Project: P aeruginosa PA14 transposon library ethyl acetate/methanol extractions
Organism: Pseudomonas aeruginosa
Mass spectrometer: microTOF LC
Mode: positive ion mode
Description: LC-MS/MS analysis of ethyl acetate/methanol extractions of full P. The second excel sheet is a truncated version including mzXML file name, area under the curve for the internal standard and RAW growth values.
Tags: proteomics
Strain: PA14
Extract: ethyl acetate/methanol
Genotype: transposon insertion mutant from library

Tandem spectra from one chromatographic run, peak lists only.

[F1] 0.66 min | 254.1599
Mass,relative abundance
98.060,9
112.013,3
114.053,2
125.073,10
150.088,2
153.062,3
154.071,3
166.120,2
167.119,16
168.114,4
194.129,7
195.113,100
196.112,18
197.128,5
220.107,5
234.951,6
235.938,3
254.156,5

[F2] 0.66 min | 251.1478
Mass,relative abundance
82.055,9
83.063,8
84.076,9
98.058,7
99.068,8
110.074,43
120.087,7
122.093,8
125.067,13
151.050,7
166.057,17
178.135,12
195.112,100
209.145,10
216.944,7
221.149,9
223.150,9
234.951,12

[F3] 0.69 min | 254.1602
Mass,relative abundance
97.073,4
98.060,9
122.093,2
125.072,11
154.073,4
156.057,2
164.089,2
167.119,21
168.119,3
194.130,6
194.975,2
195.114,100
196.114,15
198.926,2
216.939,3
223.115,2
234.953,5
254.158,6

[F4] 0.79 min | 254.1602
Mass,relative abundance
98.060,6
99.065,2
122.096,5
123.095,2
125.071,11
126.081,2
154.075,5
167.119,27
194.126,4
195.111,100
196.115,17
198.930,6
234.946,8
254.160,7

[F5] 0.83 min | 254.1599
Mass,relative abundance
70.065,3
78.007,3
98.059,12
122.097,4
125.070,18
126.075,4
136.041,4
150.087,3
151.100,2
154.073,2
167.117,17
191.080,2
194.123,8
195.111,100
196.115,8
198.934,2
216.939,7
234.952,9

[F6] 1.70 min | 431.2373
Mass,relative abundance
70.066,13
106.044,5
148.057,8
159.074,6
169.132,5
185.094,14
187.141,9
188.070,32
188.998,5
197.136,6
217.117,100
218.134,8
219.122,9
235.094,6
283.039,5
300.159,5
328.078,5
332.140,17

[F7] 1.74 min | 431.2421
Mass,relative abundance
70.064,7
86.093,13
130.050,13
144.082,10
146.060,52
159.090,9
167.074,6
170.067,7
173.084,6
181.090,7
187.145,16
188.072,99
189.076,15
205.091,14
217.119,100
218.124,9
256.115,6
318.170,10

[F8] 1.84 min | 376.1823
Mass,relative abundance
84.044,14
86.093,18
102.052,16
125.069,36
153.099,31
155.077,13
181.096,18
182.085,13
200.076,17
201.130,29
217.095,16
229.152,66
230.153,19
239.137,100
250.117,13
295.178,20
312.193,96
313.196,19

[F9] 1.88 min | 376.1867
Mass,relative abundance
70.065,9
86.099,7
125.073,15
136.073,6
153.099,30
181.098,34
211.144,8
217.098,7
229.154,78
230.156,8
239.138,45
240.138,15
263.104,10
267.136,12
294.183,19
312.192,100
313.188,10
342.150,7

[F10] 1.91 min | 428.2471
Mass,relative abundance
70.068,6
84.047,4
86.096,8
130.049,12
147.077,40
157.135,6
183.156,4
185.091,4
197.131,6
198.120,3
209.047,5
217.112,13
227.101,18
229.118,6
233.078,3
244.127,100
245.129,12
314.176,7

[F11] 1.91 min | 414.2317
Mass,relative abundance
70.067,8
74.056,4
86.095,5
102.059,3
130.047,6
143.118,9
147.077,44
156.077,3
157.102,3
213.123,23
214.124,9
215.127,6
227.100,15
228.097,3
229.092,4
244.129,100
245.131,5
298.186,3

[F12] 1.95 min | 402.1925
Mass,relative abundance
70.066,9
72.082,15
115.083,9
116.073,25
117.068,10
142.049,16
151.089,10
159.077,100
160.075,11
173.092,11
187.074,63
188.079,26
197.128,23
215.139,30
241.105,13
242.117,11
246.081,10
259.146,10
